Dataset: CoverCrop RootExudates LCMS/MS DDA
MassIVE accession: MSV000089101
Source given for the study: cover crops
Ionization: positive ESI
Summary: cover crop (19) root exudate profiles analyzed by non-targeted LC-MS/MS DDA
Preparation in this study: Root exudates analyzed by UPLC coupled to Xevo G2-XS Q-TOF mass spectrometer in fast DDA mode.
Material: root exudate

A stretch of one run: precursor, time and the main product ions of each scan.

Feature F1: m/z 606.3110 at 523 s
#ProductMz,Rel. Int.
80.0571,90
107.0902,54
125.9356,80
155.1052,71
203.8880,100
219.0963,61
251.1960,56
332.3755,51
345.1610,51
379.1265,51
419.1748,61
451.2739,95
452.0933,59
454.8177,59
470.7192,59
478.2321,71
508.9982,73
522.8763,56
549.3162,54
567.2042,63
593.3425,63
595.3118,61

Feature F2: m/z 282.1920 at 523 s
#ProductMz,Rel. Int.
81.0751,12
95.0551,12
107.0896,25
125.9389,12
134.0937,13
142.0679,14
158.0984,11
196.1170,12
197.1292,16
199.1325,13
212.1442,15
224.1403,18
228.0854,15
233.1251,16
239.1660,14
251.0792,15
251.0929,100
251.1091,25
252.1163,18
266.1120,96
268.1701,16
282.1901,57

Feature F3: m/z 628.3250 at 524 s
#ProductMz,Rel. Int.
101.0562,34
171.1338,41
174.1247,89
188.0941,33
220.1404,33
237.1862,39
240.1025,79
242.1114,34
335.2318,69
337.2353,46
349.2383,33
401.9882,34
406.2115,54
435.9066,59
473.1842,100
525.6091,34
527.2789,43
545.3064,44
561.1410,41
593.3401,74
593.3909,39
597.7484,43

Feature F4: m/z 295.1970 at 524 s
#ProductMz,Rel. Int.
81.0694,100
83.0902,60
91.0540,76
95.0844,55
97.1068,41
107.0926,52
109.0676,69
125.0280,76
133.9285,75
147.1132,50
149.1383,94
166.9775,44
170.9280,44
189.1195,88
209.0880,43
225.0976,58
235.0568,48
252.1078,64
253.1455,45
277.2151,50
278.0997,65
278.1511,49

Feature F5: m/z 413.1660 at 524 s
#ProductMz,Rel. Int.
107.0973,38
123.0488,48
124.0386,40
137.1367,44
163.1203,65
168.1148,44
176.1170,38
189.0546,73
192.1020,48
211.0941,68
230.1355,84
248.9393,38
252.1767,40
256.1220,40
271.1468,54
283.9376,48
293.1604,56
345.2523,37
350.3459,40
352.3958,60
376.2529,37
381.1648,100

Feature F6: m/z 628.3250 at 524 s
#ProductMz,Rel. Int.
208.1413,41
239.0332,45
271.1119,32
279.1075,39
293.1251,31
313.1329,38
317.1457,37
351.2031,51
400.9413,49
421.0298,37
429.1060,31
441.1422,31
463.2235,38
498.1978,35
512.1489,100
530.3211,34
547.1653,41
560.8267,34
587.3334,52
587.3801,35
593.0587,38
611.2383,46

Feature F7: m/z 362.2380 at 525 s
#ProductMz,Rel. Int.
83.0872,60
93.0706,70
107.0873,60
135.1259,45
138.9738,58
225.0589,55
243.1295,42
264.1629,52
273.1030,83
277.0568,87
277.1121,100
280.1449,77
280.2147,90
281.0898,48
281.1542,55
292.2116,42
313.2024,53
321.1552,97
322.2069,60
323.1586,50
335.1907,50
344.2086,43

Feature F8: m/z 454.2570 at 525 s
#ProductMz,Rel. Int.
131.0872,18
169.0507,17
205.0514,21
211.1847,21
227.0752,17
237.1758,18
260.2388,19
296.1526,31
301.1275,20
327.1748,23
329.1965,16
331.1482,16
332.1540,25
332.8358,16
333.0096,17
341.1656,17
372.1953,49
373.8683,15
397.2335,21
405.1628,28
413.2843,16
414.2755,100

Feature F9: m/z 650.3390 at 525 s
#ProductMz,Rel. Int.
153.0564,47
200.1333,49
216.1559,49
225.1380,69
243.1375,47
257.1838,53
284.2275,53
304.1001,53
309.2090,49
328.1713,58
330.2129,58
416.1931,64
451.9582,93
469.2283,56
475.0782,76
504.8933,49
522.1030,47
526.7702,56
541.2021,69
610.0125,87
632.4177,100
641.3598,100

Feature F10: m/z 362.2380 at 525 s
#ProductMz,Rel. Int.
105.0365,14
129.0739,28
133.0957,14
154.1298,18
185.1054,16
187.1151,16
192.0885,18
223.1046,26
238.0336,17
261.0938,14
261.1582,14
263.0596,16
274.1810,18
281.1319,27
281.1488,100
302.8803,15
316.0841,20
317.1622,16
318.2897,24
322.1824,26
326.2665,52
349.0326,24

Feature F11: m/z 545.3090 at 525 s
#ProductMz,Rel. Int.
127.1067,19
137.0572,20
139.9122,18
177.1280,32
225.1709,15
254.2160,21
264.1611,16
294.2021,16
306.1340,32
313.1817,41
324.8173,15
349.1403,42
406.2676,23
418.2209,29
450.2267,17
476.4114,15
502.1906,21
515.7602,20
523.2498,42
531.2933,16
534.9491,16
545.3068,100

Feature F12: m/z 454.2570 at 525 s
#ProductMz,Rel. Int.
77.0361,19
162.9549,27
223.0989,39
227.0721,28
233.1512,27
234.1405,21
240.0987,34
250.2049,21
255.1435,21
261.1385,100
264.1237,73
321.1578,26
327.0013,32
331.1465,28
347.1465,32
353.2947,20
354.1373,24
377.6926,36
401.2355,30
413.1972,45
415.2467,20
436.2220,20

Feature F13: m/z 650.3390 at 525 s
#ProductMz,Rel. Int.
133.0835,32
144.0748,30
243.8884,32
267.1255,43
314.1360,32
321.1397,70
338.1541,50
353.1489,100
354.7059,49
358.1277,32
409.2989,76
432.2065,42
465.2353,32
503.2031,37
544.2583,46
553.4662,43
573.0831,47
605.2832,34
605.3578,51
612.3273,38
616.3320,39
616.7766,32

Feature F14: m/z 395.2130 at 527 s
#ProductMz,Rel. Int.
117.0742,52
123.1161,31
166.0066,40
175.0105,30
211.1276,58
221.0218,30
263.0930,43
263.1393,33
283.1822,30
296.1429,50
305.1763,54
314.1885,52
334.1703,90
334.6696,47
335.6684,33
354.1310,100
354.1496,92
355.1237,38
355.1344,50
355.1490,87
375.1466,33
395.2085,31

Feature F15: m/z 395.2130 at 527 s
#ProductMz,Rel. Int.
95.0886,29
144.0904,35
175.0683,23
187.1129,43
192.1389,19
198.0931,23
265.1778,27
266.1602,40
267.1125,20
291.1779,48
299.2722,23
308.1964,25
313.1569,71
314.7281,29
334.1971,26
354.1353,40
354.1468,53
355.1396,36
355.1797,20
363.2188,20
366.7504,42
378.3553,100

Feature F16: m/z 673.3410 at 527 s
#ProductMz,Rel. Int.
100.1139,12
221.1554,9
304.1072,9
343.1180,9
353.1397,100
354.1425,12
355.1321,13
359.1062,12
359.1654,13
392.2553,13
395.2473,15
409.1165,11
500.7234,11
521.0129,10
569.3599,27
604.7025,31
613.2691,10
621.6838,9
633.2905,17
633.3210,10
633.8516,9
673.3494,12

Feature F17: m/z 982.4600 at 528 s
#ProductMz,Rel. Int.
155.0711,100
241.1048,45
259.1174,26
327.1512,28
345.1534,52
345.1660,20
413.1814,34
431.1855,73
432.1926,31
499.2278,37
517.2305,97
518.2225,25
518.2432,39
535.2466,27
603.2673,56
604.2594,23
689.3050,21
690.3295,23
862.3859,27
879.3864,27
965.3983,21
982.4736,34

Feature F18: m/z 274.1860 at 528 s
#ProductMz,Rel. Int.
95.0815,13
100.0777,100
105.0674,18
119.0890,10
119.0978,10
121.1048,11
135.1164,13
139.0848,42
142.0771,29
143.0794,12
156.1834,20
157.1003,28
158.1041,19
163.0560,10
172.0179,12
174.9442,12
175.1086,85
175.1281,17
176.1202,27
193.1051,13
233.0951,14
240.0712,10

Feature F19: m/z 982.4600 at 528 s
#ProductMz,Rel. Int.
155.0616,14
155.0717,39
241.1091,15
259.1132,20
277.1369,11
327.1407,33
345.1527,53
363.1714,12
413.1808,17
413.1982,15
431.1988,54
449.2089,29
517.2345,62
535.2363,15
604.2388,9
621.2791,18
689.3240,10
775.3221,15
776.3485,10
879.3852,10
965.4412,26
982.4566,100

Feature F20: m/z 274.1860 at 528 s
#ProductMz,Rel. Int.
83.0823,50
83.0900,32
100.0772,48
100.0840,90
105.0096,25
117.0710,31
122.0604,20
133.1076,24
141.0654,32
142.0785,22
143.0806,23
151.0090,26
157.1054,100
173.1360,26
175.1140,99
178.9920,20
182.1887,23
229.1914,56
246.1268,20
256.2184,27
260.0644,51
260.1209,36

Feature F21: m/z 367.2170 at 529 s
#ProductMz,Rel. Int.
91.0452,14
113.9852,44
127.9910,16
128.9678,25
141.0709,21
149.0579,15
155.0241,27
185.0620,24
201.9607,15
202.1280,14
207.1421,14
227.1959,23
232.1395,43
242.1612,14
267.1813,26
278.2749,21
286.2561,22
310.0581,14
327.1561,21
327.1899,100
330.2069,15
349.2820,20

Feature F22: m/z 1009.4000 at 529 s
#ProductMz,Rel. Int.
117.0574,11
259.1343,63
493.1525,9
528.1896,10
561.1826,18
561.2061,23
584.3359,10
619.2535,9
648.2204,9
665.2303,29
733.2802,14
779.9448,11
806.2006,10
820.2913,8
834.3369,14
865.4677,8
905.3157,9
968.0599,14
990.4946,8
998.0320,28
998.6315,10
1009.4068,100

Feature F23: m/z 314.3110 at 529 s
#ProductMz,Rel. Int.
72.0799,29
90.0917,100
93.0695,16
141.0812,16
145.0669,16
165.1130,12
169.0776,11
169.1029,12
187.1133,43
214.1595,13
221.0695,11
221.0883,15
222.0735,18
228.8993,12
241.1537,13
242.1675,24
270.3141,14
270.3217,30
283.0594,16
296.2441,11
297.2214,18
309.1823,13

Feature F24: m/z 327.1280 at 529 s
#ProductMz,Rel. Int.
81.0751,73
113.0063,58
115.0037,58
119.0128,52
135.0826,50
139.0711,50
145.0577,65
145.1051,50
151.1088,52
163.9930,83
175.1599,56
198.1332,60
229.0997,71
240.1184,60
284.1111,52
286.1729,94
296.0544,100
296.2973,67
299.2181,69
310.2675,65
311.1635,56
311.2128,50

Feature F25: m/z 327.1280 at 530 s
#ProductMz,Rel. Int.
107.0884,93
110.0679,69
149.1414,50
151.0861,91
163.0603,44
172.0647,52
175.1132,46
209.1669,72
214.0456,46
235.1593,54
245.1437,52
246.1003,46
253.0179,56
266.2936,48
267.2193,100
279.2030,74
284.2027,48
284.2311,46
285.1042,44
296.1477,48
304.1230,70
310.1667,46

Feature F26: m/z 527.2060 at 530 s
#ProductMz,Rel. Int.
199.0730,31
255.0462,36
335.1041,61
359.8336,36
360.2676,77
369.1951,46
405.1902,37
407.0607,34
416.1404,36
437.2168,46
439.1981,36
445.7958,36
454.2527,33
462.6903,45
465.3037,43
484.2755,34
487.1581,45
487.3464,65
492.3015,36
492.3399,42
511.9542,58
527.2118,100

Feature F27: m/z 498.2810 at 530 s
#ProductMz,Rel. Int.
124.0809,10
147.1195,10
155.0685,11
193.0856,14
208.0502,14
239.1070,10
256.1360,10
277.2314,16
327.0885,31
351.1850,12
364.3098,11
374.9560,15
375.1585,100
379.1674,67
381.1376,12
393.1607,23
416.2794,16
446.5250,12
447.1000,22
480.2600,13
480.3231,11
480.3647,12

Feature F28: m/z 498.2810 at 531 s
#ProductMz,Rel. Int.
125.0980,24
129.1068,18
133.0862,23
177.1681,16
192.9466,16
203.0371,16
251.1512,22
304.2417,24
335.1822,32
352.2115,19
358.1620,20
373.1085,55
375.1541,100
375.8027,19
377.1758,26
379.1688,17
379.1950,17
381.1687,27
436.9483,17
438.2371,17
457.3444,20
476.3903,17

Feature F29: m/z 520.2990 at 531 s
#ProductMz,Rel. Int.
120.9869,26
133.0833,34
151.0760,34
215.1156,24
231.0392,47
233.1166,26
281.1109,26
326.2233,32
333.2412,24
359.1472,49
381.2126,100
382.0556,26
393.2253,27
417.2651,40
421.1786,26
435.2395,38
438.9699,69
439.8111,47
466.2164,25
479.9447,29
485.2575,29
503.2446,26

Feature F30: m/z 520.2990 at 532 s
#ProductMz,Rel. Int.
96.0545,51
150.0364,100
151.0799,41
159.1158,30
233.0800,35
245.1976,62
277.0820,46
304.2181,32
311.1913,56
329.1506,30
333.2436,41
334.1470,36
351.1418,30
359.2334,52
364.1347,35
433.2347,39
439.1230,51
457.5249,30
463.1935,30
484.2733,42
503.3838,30
504.2840,42

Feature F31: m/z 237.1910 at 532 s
#ProductMz,Rel. Int.
91.0600,42
95.0919,33
109.1044,100
113.9414,32
121.1113,54
134.0013,35
135.1138,33
139.0127,32
146.0850,36
165.0749,54
166.1235,30
169.0857,42
181.0936,41
188.0206,30
189.0274,32
192.1816,64
195.1014,38
195.1179,36
197.0267,30
197.0360,72
222.0981,42
222.1214,61

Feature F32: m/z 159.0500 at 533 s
#ProductMz,Rel. Int.
76.9340,4
86.0950,5
89.0331,5
91.0542,30
94.0750,5
103.0542,6
105.0731,5
115.0497,27
115.0556,100
116.0636,67
129.0706,9
130.0741,4
131.0839,24
131.1029,7
139.0558,7
141.0624,14
141.0735,51
142.0773,9
144.0550,69
144.0643,15

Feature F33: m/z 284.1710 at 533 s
#ProductMz,Rel. Int.
91.0584,15
125.1023,15
137.1302,15
143.0867,20
149.1397,76
159.1243,22
161.1344,30
168.0764,19
184.1141,29
201.0987,23
207.1086,22
221.0754,34
225.1059,51
238.1576,16
254.1533,19
261.1100,18
266.1059,39
266.1925,100
267.1106,32
267.1190,89
267.1368,47
267.1967,19

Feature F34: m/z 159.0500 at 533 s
#ProductMz,Rel. Int.
72.9413,7
91.0525,28
91.0590,13
92.0574,10
115.0533,100
116.0620,18
116.0706,11
128.0587,13
129.0676,11
129.0779,24
131.0835,6
131.0897,5
141.0708,32
142.0737,4
144.0600,64
145.0562,4

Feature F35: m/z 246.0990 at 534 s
#ProductMz,Rel. Int.
79.0550,9
85.0648,8
97.0739,11
105.0707,7
107.0040,6
107.0907,12
121.1032,6
124.0857,76
124.0976,10
129.0650,7
129.0773,12
138.0129,9
148.0862,13
148.1009,7
164.0570,11
173.0970,14
206.0785,6
218.1720,6
230.0953,7
231.1075,100
232.1136,18
244.1105,6

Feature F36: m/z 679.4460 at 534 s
#ProductMz,Rel. Int.
169.1251,2
225.1089,3
291.2032,2
308.2412,2
354.1052,2
401.1845,2
482.2704,2
496.1689,2
563.1373,2
566.2408,3
572.9873,2
580.1595,4
590.2606,4
599.2583,2
622.1660,4
638.2083,2
639.2931,2
639.3342,2
643.3770,2
653.0347,2
662.3954,3
679.4540,100

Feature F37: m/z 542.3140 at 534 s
#ProductMz,Rel. Int.
95.0852,11
124.0885,15
171.1140,13
223.0918,11
228.9874,19
273.1339,11
299.1352,11
300.1463,13
327.2035,14
356.9342,15
358.1962,11
360.0819,11
360.1747,11
392.3623,19
432.3015,11
441.7929,21
442.8227,19
459.2119,14
469.3215,11
496.1761,13
505.3635,11
542.3204,100

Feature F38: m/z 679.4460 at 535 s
#ProductMz,Rel. Int.
131.0829,2
191.0627,2
246.1433,2
253.1161,2
289.2429,2
361.1502,2
388.1604,2
393.8608,2
475.5825,5
501.2430,2
524.7649,2
539.2426,2
574.1160,2
574.2491,2
580.3111,2
583.3273,2
584.3425,2
619.3428,3
634.3257,2
635.3214,2
674.6246,2
679.4557,100

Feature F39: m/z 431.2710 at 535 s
#ProductMz,Rel. Int.
143.0882,100
181.0520,59
187.1076,56
211.0523,63
217.1263,38
246.1461,57
247.1814,83
249.0997,76
249.1292,46
263.1711,81
269.2005,56
273.1488,78
278.1259,49
282.1617,38
283.0646,43
289.9716,38
295.1408,63
350.2401,46
390.2385,59
392.1804,71
392.2222,56
413.2703,41

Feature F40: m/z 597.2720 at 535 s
#ProductMz,Rel. Int.
110.0362,22
133.0825,8
186.1385,5
210.0853,100
210.0992,19
249.1062,5
252.2003,5
253.2130,4
293.1875,5
309.1331,24
310.1431,9
311.1418,24
311.1663,11
315.1005,5
319.2577,7
355.1404,5
386.1606,5
426.1976,6
497.6744,5
503.2173,6
575.0026,9
580.3199,6

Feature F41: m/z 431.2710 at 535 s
#ProductMz,Rel. Int.
82.0581,26
145.1024,31
152.1341,35
178.1575,32
184.9975,46
213.1211,45
222.0972,46
239.1441,31
257.1826,45
260.2068,29
287.2004,100
308.2165,38
320.8358,30
344.2286,30
347.6870,29
357.2397,32
360.2876,30
364.6590,54
386.1967,42
390.1647,27
396.2141,29
415.0452,45

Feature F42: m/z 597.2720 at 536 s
#ProductMz,Rel. Int.
110.0307,6
123.0438,7
210.0870,100
258.2232,5
306.2110,6
309.1336,18
311.1468,15
312.1605,4
497.2273,5
516.7683,6
534.1892,5
557.2961,4

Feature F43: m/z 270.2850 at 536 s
#ProductMz,Rel. Int.
79.0569,8
81.0769,5
83.0858,6
95.0832,7
109.1008,6
123.1197,5
171.1050,8
189.1557,7
199.1325,13
200.1117,17
211.0589,8
212.1372,8
213.1462,6
214.1239,100
215.1247,19
215.1345,13
224.1540,5
228.1473,9
242.0797,10
242.1951,6
253.1914,5
268.2155,5

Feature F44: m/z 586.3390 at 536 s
#ProductMz,Rel. Int.
124.0749,100
134.0796,51
139.1130,47
177.1059,60
216.9169,58
226.0419,47
309.1526,56
309.1727,100
310.1941,49
310.2061,63
314.9827,47
353.1408,49
360.1515,51
374.0822,47
375.0594,60
389.2603,70
399.1617,91
414.1388,49
435.1624,51
480.8921,47
489.4520,51
541.2560,63

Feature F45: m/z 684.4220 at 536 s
#ProductMz,Rel. Int.
150.1053,8
152.1075,57
153.1049,9
227.1294,48
252.1961,94
253.1967,12
270.2017,9
287.0979,9
326.2438,7
397.2079,10
397.2224,11
397.2358,9
415.2327,14
416.2204,7
416.2513,9
496.3325,100
497.3326,13
514.3279,7
566.3371,18
666.4093,13
666.4404,10
667.4286,10

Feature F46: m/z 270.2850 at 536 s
#ProductMz,Rel. Int.
81.0676,5
83.0883,7
111.1154,8
135.1170,7
147.1162,5
155.0889,8
155.1068,7
162.9937,5
164.1564,7
171.1139,11
185.1235,6
186.1294,9
198.1329,8
199.1364,6
200.1140,29
214.1275,100
215.1235,17
215.1316,6
216.1728,6
240.0928,10
244.1221,5
252.1711,15

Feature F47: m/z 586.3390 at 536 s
#ProductMz,Rel. Int.
80.0523,66
133.0906,30
224.1400,70
251.1942,62
252.1968,34
301.0779,30
334.2389,59
349.1392,42
355.2279,30
361.2028,33
367.7786,34
375.1345,37
379.1535,42
455.1602,29
463.1965,30
474.2020,39
487.2220,47
529.2292,34
536.9458,47
549.3191,37
550.4666,31
586.3310,100

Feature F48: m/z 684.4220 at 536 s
#ProductMz,Rel. Int.
124.1117,5
124.1201,5
152.1076,31
170.1176,11
227.1281,13
227.1398,6
252.1958,86
252.2083,21
270.2059,6
326.2336,5
397.2224,6
397.2404,7
415.2327,22
496.3288,100
497.3321,21
514.3221,6
514.3397,15
566.3221,8
566.3452,6
666.4259,29
667.4193,5
684.4316,28

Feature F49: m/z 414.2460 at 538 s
#ProductMz,Rel. Int.
100.0516,7
182.1297,100
216.1927,6
261.1895,51
261.2026,55
262.1949,18
262.2056,17
264.2082,72
289.1918,11
291.1855,5
291.2180,10
307.2487,7
311.3278,7
315.1376,7
319.2198,9
331.1865,6
332.0007,7
333.1775,5
337.1897,6
346.2839,34
346.2990,5
374.1419,8

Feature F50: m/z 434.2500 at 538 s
#ProductMz,Rel. Int.
205.1607,36
206.1576,7
206.1678,7
233.1534,79
234.1574,7
237.1859,8
243.1477,5
247.1714,6
261.1447,6
261.1537,6
265.1820,36
266.1866,6
275.1686,10
279.1653,7
293.1751,100
294.1780,20
297.2090,31
307.8551,5
326.2041,4
328.2411,8
357.2276,5
393.1430,5

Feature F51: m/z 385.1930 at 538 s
#ProductMz,Rel. Int.
129.1233,6
135.0798,12
139.0746,6
149.0982,10
177.1647,6
187.1591,7
205.1564,35
205.1684,16
206.1626,7
223.1562,7
233.1557,91
234.1543,6
262.1429,6
265.1763,13
293.1845,7
340.3271,7
343.2168,8
343.2470,5
344.2294,100
345.2198,8
345.2415,15
368.1932,6

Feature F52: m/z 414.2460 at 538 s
#ProductMz,Rel. Int.
100.0560,9
155.0651,6
182.1239,50
182.1349,40
216.1915,9
255.1738,7
261.1928,100
262.1959,10
264.2023,56
264.2129,35
265.2100,12
289.1861,16
289.1970,19
290.1943,12
336.8917,10
346.2807,16
347.2901,7
357.1450,9
373.1747,9
373.2430,8
377.2788,8
397.2409,9

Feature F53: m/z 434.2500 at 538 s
#ProductMz,Rel. Int.
177.1675,6
205.1539,14
205.1658,41
206.1612,5
233.1552,91
234.1624,14
247.1794,5
261.1457,25
261.1670,4
262.1531,7
265.1819,62
266.1805,12
293.1772,100
294.1721,16
294.1865,13
297.1983,20
297.2123,25
298.2162,5
336.2144,4
357.2272,12

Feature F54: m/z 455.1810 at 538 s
#ProductMz,Rel. Int.
83.0829,45
93.0676,40
123.0773,100
153.0243,43
179.0280,49
250.9625,40
279.2234,40
297.0019,42
297.1680,45
316.2681,92
328.0241,89
357.2414,53
368.4282,60
409.7812,43
410.9293,51
413.2776,42
414.1395,45
414.2508,62
415.1968,42
420.3033,42
421.2249,47
424.2253,57

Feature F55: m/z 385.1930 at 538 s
#ProductMz,Rel. Int.
177.1633,4
205.1602,23
233.1541,31
234.1599,7
343.2231,8
344.2286,100

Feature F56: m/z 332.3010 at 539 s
#ProductMz,Rel. Int.
91.0544,83
240.2683,100
241.2735,15

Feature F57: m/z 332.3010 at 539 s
#ProductMz,Rel. Int.
91.0543,83
240.2688,100
241.2716,11

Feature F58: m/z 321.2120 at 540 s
#ProductMz,Rel. Int.
91.0551,21
93.0717,28
105.0688,13
107.0833,54
107.0896,36
109.1029,56
121.1015,50
123.1178,71
125.0646,17
131.0898,17
135.1165,26
145.1017,20
147.1177,58
149.1332,100
159.1116,15
159.1194,16
161.1352,24
171.1188,13
187.1481,14
201.1619,21
257.2266,22
285.2237,13

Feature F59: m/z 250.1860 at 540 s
#ProductMz,Rel. Int.
79.0571,9
93.0698,13
95.0953,15
106.0344,12
107.0857,16
107.0950,13
109.1030,17
121.0954,8
122.9765,8
125.0491,9
125.0952,11
145.0977,11
149.9098,13
168.1354,8
169.0174,11
195.1821,9
205.2051,12
206.1030,27
208.1070,18
221.1253,100
222.1228,16
234.1313,9

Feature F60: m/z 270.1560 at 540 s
#ProductMz,Rel. Int.
144.0882,19
151.0636,18
155.0919,27
164.1521,23
171.1115,23
172.0447,18
173.9950,25
185.0830,18
196.1169,32
198.1290,20
199.1040,18
200.1021,100
200.1102,23
210.1284,24
213.1445,20
214.1189,35
214.1364,34
222.1283,20
226.1243,42
228.1327,23
238.1567,20
252.1761,53
